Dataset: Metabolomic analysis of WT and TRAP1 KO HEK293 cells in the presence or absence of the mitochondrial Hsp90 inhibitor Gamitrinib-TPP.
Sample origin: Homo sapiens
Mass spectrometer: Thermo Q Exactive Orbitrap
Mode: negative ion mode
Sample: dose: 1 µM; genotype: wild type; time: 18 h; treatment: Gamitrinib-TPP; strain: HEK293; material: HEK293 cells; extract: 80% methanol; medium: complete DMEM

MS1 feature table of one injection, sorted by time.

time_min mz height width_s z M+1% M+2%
11.91 362.022 4.4e4 16 - - -
11.91 195.906 4.3e4 16 - - -
11.91 452.065 3.9e4 7 - - -
11.91 214.021 3.6e4 7 - - -
11.91 232.060 3.4e4 7 - - -
11.93 113.025 2.0e5 447 - - -
11.93 189.989 1.1e5 6 - - -
11.93 136.041 6.9e4 436 - - -
11.93 312.094 5.6e4 10 - - -
11.93 450.173 5.2e4 9 - - -
11.93 220.887 3.2e4 16 - - -
11.95 179.047 1.4e5 7 - - -
11.95 132.038 6.4e4 12 - - -
11.95 251.989 6.0e4 10 - - -
11.95 132.041 5.4e4 12 - - -
11.95 348.008 2.9e4 12 - - -
11.97 236.015 1.8e5 11 - - -
11.97 307.151 1.7e5 21 - - -
11.97 155.071 1.0e5 441 - - -
11.97 122.025 9.5e4 6 - - -
11.97 332.034 8.7e4 20 - - -
11.97 318.018 7.3e4 10 - - -
11.97 126.905 5.3e4 49 - - -
11.97 139.999 3.3e4 9 - - -
11.99 175.047 9.4e4 12 - - -
11.99 189.054 8.8e4 14 - - -
11.99 238.978 6.0e4 13 - - -
11.99 116.043 5.6e4 93 - - -
11.99 219.087 5.4e4 17 - - -
11.99 187.098 5.3e4 63 - - -
11.99 152.035 4.9e4 18 - - -
11.99 216.013 4.6e4 56 - - -
12.01 239.064 3.2e5 18 - - -
12.01 217.083 3.0e5 13 - - -
12.01 291.049 2.8e5 14 - - -
12.01 239.067 2.6e5 13 - - -
12.01 247.094 2.3e5 14 - - -
12.01 226.065 1.2e5 18 - - -
12.01 463.093 1.2e5 14 - - -
12.01 192.988 1.2e5 15 - - -
12.01 360.011 1.2e5 20 - - -
12.01 210.038 1.1e5 13 - - -
12.01 239.175 8.9e4 18 - - -
12.01 269.089 8.8e4 16 - - -
12.01 270.059 7.8e4 11 - - -
12.01 292.042 7.1e4 11 - - -
12.01 179.119 6.4e4 9 - - -
12.01 324.083 5.4e4 21 - - -
12.01 410.061 4.9e4 14 - - -
12.01 355.041 4.4e4 10 - - -
12.01 293.136 3.1e4 10 - - -
12.03 243.062 2.9e5 14 - - -
12.03 144.030 1.8e5 47 - - -
12.03 239.094 1.4e5 15 - - -
12.03 277.033 1.3e5 15 - - -
12.03 179.067 1.0e5 13 - - -
12.03 406.902 8.5e4 24 - - -
12.03 150.002 7.6e4 440 - - -
12.03 115.051 7.4e4 66 - - -
12.03 130.015 6.1e4 76 - - -
12.03 311.169 6.0e4 33 - - -
12.03 256.236 5.7e4 20 - - -
12.03 213.017 5.1e4 14 - - -
12.03 185.082 4.9e4 36 - - -
12.03 159.103 4.1e4 38 - - -
12.03 168.067 3.6e4 12 - - -
12.03 129.970 3.1e4 23 - - -
12.05 366.109 2.7e5 14 - - -
12.05 130.957 2.5e5 17 - - -
12.05 191.020 2.0e5 5 - - -
12.05 133.014 1.8e5 5 - - -
12.05 118.970 1.4e5 22 - - -
12.05 132.954 1.3e5 8 - - -
12.05 131.046 1.1e5 5 - - -
12.05 293.010 1.0e5 10 - - -
12.05 176.981 8.6e4 6 - - -
12.05 217.019 8.4e4 11 - - -
12.05 258.982 7.6e4 15 - - -
12.05 238.093 7.0e4 11 - - -
12.05 165.041 6.7e4 6 - - -
12.05 307.115 6.5e4 10 - - -
12.05 218.941 6.4e4 11 - - -
12.05 295.007 5.6e4 8 - - -
12.05 227.066 5.3e4 17 - - -
12.05 184.062 5.1e4 29 - - -
12.05 180.030 4.3e4 19 - - -
12.05 185.155 3.8e4 19 - - -
12.05 136.007 3.6e4 53 - - -
12.07 300.049 2.0e5 15 - - -
12.07 127.001 1.9e5 41 - - -
12.07 125.025 1.2e5 24 - - -
12.07 116.929 9.6e4 23 - - -
12.07 221.012 9.5e4 15 - - -
12.07 490.112 8.9e4 14 - - -
12.07 547.169 6.9e4 10 - - -
12.07 169.087 5.8e4 60 - - -
12.07 284.030 5.7e4 14 - - -
12.07 144.111 5.7e4 371 - - -
12.07 142.026 5.0e4 10 - - -
12.07 220.938 3.4e4 25 - - -
12.10 217.003 3.5e5 101 - - -
12.10 242.052 3.3e5 14 - - -
12.10 222.062 2.4e5 16 - - -
12.10 298.114 1.9e5 17 - - -
12.10 282.034 1.8e5 19 - - -
12.10 325.125 1.0e5 14 - - -
12.10 99.045 8.8e4 32 - - -
12.10 362.008 6.2e4 20 - - -
12.10 194.046 5.4e4 13 - - -
12.10 350.040 5.3e4 13 - - -
12.10 321.068 4.4e4 13 - - -
12.10 328.984 4.3e4 14 - - -
12.10 447.035 4.3e4 13 - - -
12.10 158.989 4.3e4 33 - - -
12.10 142.996 4.2e4 25 - - -
12.10 285.027 3.9e4 17 - - -
12.10 198.976 3.9e4 15 - - -
12.10 244.001 3.4e4 39 - - -
12.10 155.021 3.0e4 11 - - -
12.12 359.120 3.2e5 14 1 18 -
12.12 286.912 2.5e5 14 - - -
12.12 232.925 2.5e5 15 - - -
12.12 177.041 2.2e5 486 - - -
12.12 209.934 2.2e5 18 - - -
12.12 261.059 1.9e5 14 - - -
12.12 175.061 1.7e5 40 - - -
12.12 270.102 1.4e5 65 - - -
12.12 246.981 1.2e5 18 - - -
12.12 263.012 1.0e5 17 - - -
12.12 191.056 9.7e4 51 - - -
12.12 365.032 9.5e4 17 - - -
12.12 284.099 8.5e4 15 - - -
12.12 237.125 7.5e4 40 - - -
12.12 343.062 6.3e4 15 - - -
12.12 310.902 6.1e4 10 - - -
12.12 212.929 5.2e4 19 - - -
12.12 317.000 5.0e4 6 - - -
12.12 262.955 4.6e4 10 - - -
12.12 269.941 4.4e4 14 - - -
12.12 438.984 4.3e4 19 - - -
12.12 193.035 3.1e4 17 - - -
12.12 207.051 3.0e4 12 - - -
12.14 154.947 2.7e5 17 - - -
12.14 235.954 1.7e5 15 - - -
12.14 305.023 1.4e5 18 - - -
12.14 288.909 9.9e4 15 - - -
12.14 211.931 9.1e4 14 - - -
12.14 321.080 8.2e4 16 - - -
12.14 169.098 8.1e4 38 - - -
12.14 202.026 7.4e4 54 - - -
12.14 233.979 6.3e4 15 - - -
12.14 345.016 4.8e4 13 - - -
12.14 166.054 4.5e4 35 - - -
12.14 234.976 4.4e4 18 - - -
12.14 260.976 4.0e4 9 - - -
12.14 233.924 3.6e4 9 - - -
12.14 328.925 3.3e4 17 - - -
12.14 221.066 2.8e4 9 - - -
12.14 176.057 2.8e4 9 - - -
12.16 173.958 3.0e5 20 1 16 -
12.16 233.078 2.5e5 13 1 11 -
12.16 174.955 1.9e5 22 - - -
12.16 356.995 9.5e4 10 - - -
12.16 204.971 7.3e4 20 - - -
12.16 351.070 6.2e4 8 - - -
12.16 387.026 6.0e4 13 - - -
12.16 76.970 3.1e4 15 - - -
12.16 443.010 3.0e4 9 - - -
12.16 248.973 2.9e4 9 - - -
12.16 150.056 2.8e4 12 - - -
12.18 253.010 3.0e5 12 - - -
12.18 258.038 1.5e5 13 - - -
12.18 275.125 1.2e5 14 - - -
12.18 162.023 1.2e5 15 - - -
12.18 200.057 1.1e5 17 - - -
12.18 254.961 8.9e4 17 - - -
12.18 266.088 4.9e4 18 - - -
12.18 299.006 4.4e4 14 - - -
12.18 111.031 3.3e4 14 - - -
12.18 138.988 2.8e4 17 - - -
12.20 175.025 1.6e5 14 - - -
12.20 203.023 9.1e4 61 - - -
12.20 336.899 6.2e4 19 - - -
12.20 274.992 6.0e4 20 - - -
12.20 292.946 5.5e4 14 - - -
12.20 228.965 3.8e4 8 - - -
12.20 169.051 3.4e4 14 - - -
12.22 265.083 1.2e5 15 - - -
12.22 181.009 1.0e5 25 - - -
12.22 335.013 8.9e4 12 - - -
12.22 258.921 3.4e4 8 - - -
12.22 268.984 3.3e4 10 - - -
12.22 340.924 3.3e4 6 - - -
12.22 365.002 3.1e4 6 - - -
12.22 336.964 2.8e4 14 - - -
12.25 278.026 1.9e5 9 - - -
12.25 274.105 1.4e5 15 - - -
12.25 173.011 5.2e4 17 - - -
12.25 100.986 4.4e4 24 - - -
12.25 102.031 3.5e4 8 - - -
12.27 173.982 1.8e5 11 - - -
12.27 135.045 1.5e5 32 - - -
12.27 103.015 6.2e4 104 - - -
12.27 360.029 5.6e4 8 - - -
12.27 94.030 5.5e4 20 - - -
12.27 236.992 4.9e4 24 - - -
12.27 119.031 3.3e4 30 - - -
12.27 128.072 2.7e4 18 - - -
12.29 256.044 1.8e5 11 - - -
12.29 196.023 1.1e5 11 - - -
12.29 71.014 8.0e4 34 - - -
12.29 237.055 7.5e4 15 - - -
12.29 325.045 6.9e4 9 - - -
12.29 371.071 6.7e4 9 - - -
12.29 294.000 5.1e4 8 - - -
12.29 368.036 4.7e4 8 - - -
12.29 124.052 4.0e4 40 - - -
12.29 131.986 3.4e4 43 - - -
12.29 244.046 2.8e4 5 - - -
12.31 207.045 1.9e5 15 - - -
12.31 172.010 1.4e5 15 - - -
12.31 425.984 1.0e5 11 - - -
12.31 348.006 8.3e4 11 - - -
12.31 171.041 6.6e4 30 - - -
12.31 174.992 5.8e4 57 - - -
12.31 196.073 5.8e4 14 - - -
12.31 404.024 5.4e4 7 - - -
12.31 185.057 4.6e4 29 - - -
12.31 412.074 4.2e4 10 - - -
12.31 418.090 4.0e4 6 - - -
12.31 173.057 3.3e4 19 - - -
12.31 155.021 3.2e4 24 - - -
12.33 175.038 3.4e5 16 - - -
12.33 248.984 2.9e5 24 - - -
12.33 212.963 7.3e4 21 - - -
12.33 396.016 4.4e4 7 - - -
12.33 168.030 4.4e4 34 - - -
12.33 194.989 3.8e4 20 - - -
12.33 97.029 3.8e4 34 - - -
12.33 187.061 3.5e4 35 - - -
12.33 315.982 3.5e4 9 - - -
12.33 117.031 3.1e4 12 - - -
12.35 243.042 3.0e5 14 - - -
12.35 174.051 2.2e5 19 - - -
12.35 253.050 2.1e5 14 - - -
12.35 314.014 1.9e5 22 - - -
12.35 174.100 1.5e5 6 - - -
12.35 349.089 1.5e5 10 - - -
12.35 407.059 1.2e5 7 - - -
12.35 326.961 1.2e5 26 - - -
12.35 199.170 8.2e4 414 - - -
12.35 260.024 6.5e4 25 - - -
12.35 134.028 6.5e4 16 - - -
12.35 476.060 6.4e4 7 - - -
12.35 521.023 4.6e4 5 - - -
12.35 343.020 4.1e4 13 - - -
12.35 259.016 3.5e4 12 - - -
12.35 189.052 3.1e4 11 - - -
12.37 346.055 3.2e5 10 1 11 -
12.37 393.074 1.9e5 9 - - -
12.37 382.042 1.4e5 12 - - -
12.37 454.078 1.4e5 16 - - -
12.37 221.025 1.4e5 60 - - -
12.37 385.077 1.2e5 10 - - -
12.37 179.014 1.1e5 56 - - -
12.37 140.012 9.7e4 26 - - -
12.37 465.029 9.5e4 18 - - -
12.37 88.012 5.6e4 438 - - -
12.37 142.026 5.0e4 40 - - -
12.37 487.010 4.2e4 17 - - -
12.37 687.104 3.8e4 10 - - -
12.37 325.034 3.7e4 15 - - -
12.37 698.054 3.5e4 7 - - -
12.37 876.166 2.9e4 11 - - -
12.39 173.979 1.8e5 14 - - -
12.39 313.045 1.5e5 17 - - -
12.39 174.055 8.6e4 13 - - -
12.39 222.058 6.4e4 15 - - -
12.39 149.024 4.8e4 50 - - -
12.39 174.024 4.6e4 18 - - -
12.39 618.100 4.4e4 7 - - -
12.39 165.031 4.1e4 41 - - -
12.39 161.036 4.0e4 15 - - -
12.39 155.010 3.9e4 21 - - -
12.39 288.084 3.6e4 9 - - -
12.39 144.981 3.3e4 9 - - -
12.39 909.099 2.9e4 12 - - -
12.41 311.977 7.7e4 13 - - -
12.41 154.015 7.2e4 350 - - -
12.41 135.032 6.5e4 46 - - -
12.41 517.113 5.6e4 15 - - -
12.41 643.137 4.7e4 12 - - -
12.41 98.044 3.7e4 40 - - -
12.41 344.971 3.0e4 20 - - -
12.41 692.046 2.9e4 9 - - -
12.43 259.022 1.9e5 15 - - -
12.43 865.137 1.8e5 11 1 21 -
12.43 247.984 1.4e5 18 - - -
12.43 887.119 7.9e4 11 - - -
12.43 210.043 7.3e4 12 - - -
12.43 665.120 7.1e4 13 - - -
12.43 403.054 5.6e4 10 - - -
12.43 655.091 5.3e4 12 - - -
12.43 139.051 4.1e4 72 - - -
12.43 156.013 3.0e4 24 - - -
12.45 289.995 3.0e5 11 - - -
12.45 843.155 2.3e5 9 1 26 -
12.45 323.029 1.3e5 17 - - -
12.45 679.174 1.2e5 12 1 28 -
12.45 481.031 7.9e4 11 - - -
12.45 391.021 7.2e4 27 - - -
12.45 501.031 6.5e4 10 - - -
12.45 459.021 5.6e4 13 - - -
12.45 301.027 4.5e4 6 - - -
12.45 122.033 2.9e4 33 - - -
12.47 211.026 3.7e5 13 - - -
12.47 273.038 3.4e5 15 - - -
12.47 499.042 1.2e5 11 - - -
12.47 193.015 3.4e4 12 - - -
12.47 293.136 3.4e4 13 - - -
12.47 154.995 3.2e4 19 - - -
12.47 185.155 3.1e4 40 - - -
12.49 654.088 3.3e5 13 - - -
12.49 344.039 1.6e5 9 - - -
12.49 676.073 1.1e5 16 - - -
12.49 292.019 5.7e4 16 - - -
12.49 341.005 3.5e4 9 - - -
12.49 128.072 3.2e4 17 - - -
12.51 335.158 1.4e5 16 - - -
12.51 365.983 1.1e5 12 - - -
12.51 391.058 7.7e4 12 - - -
12.51 461.972 4.7e4 10 - - -
12.51 201.017 4.3e4 15 - - -
12.51 289.006 4.2e4 15 - - -
12.51 91.030 4.1e4 40 - - -
12.51 327.999 3.3e4 18 - - -
12.51 151.026 2.8e4 24 - - -
12.51 448.113 2.8e4 7 - - -
12.53 380.027 1.3e5 10 - - -
12.53 637.064 8.7e4 11 - - -
12.53 233.014 8.0e4 17 - - -
12.53 198.958 7.2e4 13 - - -
12.53 337.001 6.7e4 17 - - -
12.53 351.016 6.6e4 12 - - -
12.53 201.052 6.0e4 9 - - -
12.53 638.133 4.6e4 7 - - -
12.53 269.995 4.4e4 11 - - -
12.53 220.887 3.4e4 47 - - -
12.53 180.030 3.2e4 16 - - -
12.53 290.003 3.1e4 10 - - -
12.53 167.046 3.0e4 27 - - -
12.56 261.109 1.3e5 12 - - -
12.56 383.994 1.1e5 11 - - -
12.56 504.000 1.1e5 12 - - -
12.56 817.125 8.5e4 10 - - -
12.56 239.035 6.8e4 11 - - -
12.56 247.967 5.0e4 7 - - -
12.56 197.097 4.7e4 61 - - -
12.56 183.041 4.4e4 16 - - -
12.56 314.003 3.8e4 18 - - -
12.56 155.035 3.5e4 19 - - -
12.56 91.029 3.3e4 43 - - -
12.56 139.999 2.8e4 29 - - -
12.58 260.089 3.1e5 12 1 12 -
12.58 233.078 2.7e5 10 - - -
12.58 839.111 1.3e5 9 - - -
12.58 112.052 1.1e5 56 - - -
12.58 338.989 7.4e4 15 - - -
12.58 325.185 6.1e4 17 - - -
12.58 248.965 4.8e4 6 - - -
12.58 659.046 4.4e4 7 - - -
12.58 267.987 3.7e4 17 - - -
12.58 304.061 3.3e4 11 - - -
12.60 628.062 3.5e5 7 1 23 -
12.60 307.151 2.8e5 15 1 13 -
12.60 228.958 2.4e5 10 - - -
12.60 194.906 2.3e5 12 - - -
12.60 342.956 1.8e5 9 - - -
12.60 208.935 1.6e5 9 - - -
12.60 420.934 1.2e5 6 - - -
12.60 269.942 1.1e5 11 - - -
12.60 159.030 1.1e5 15 - - -
12.60 122.025 1.1e5 416 - - -
12.60 193.035 9.9e4 12 - - -
12.60 210.932 7.5e4 6 - - -
12.60 336.899 7.2e4 5 - - -
12.60 448.004 6.9e4 10 - - -
12.60 189.040 6.4e4 25 - - -
12.60 861.093 5.8e4 5 - - -
12.60 124.991 5.4e4 52 - - -
12.60 508.013 4.8e4 14 - - -
12.60 272.883 4.6e4 14 - - -
12.60 265.148 4.4e4 11 - - -
12.60 186.041 4.3e4 23 - - -
12.60 248.973 3.8e4 7 - - -
12.60 195.906 3.6e4 9 - - -
12.60 297.153 3.1e4 11 - - -
12.60 128.040 3.0e4 12 - - -
12.62 219.062 2.1e5 8 - - -
12.62 246.073 2.0e5 10 - - -
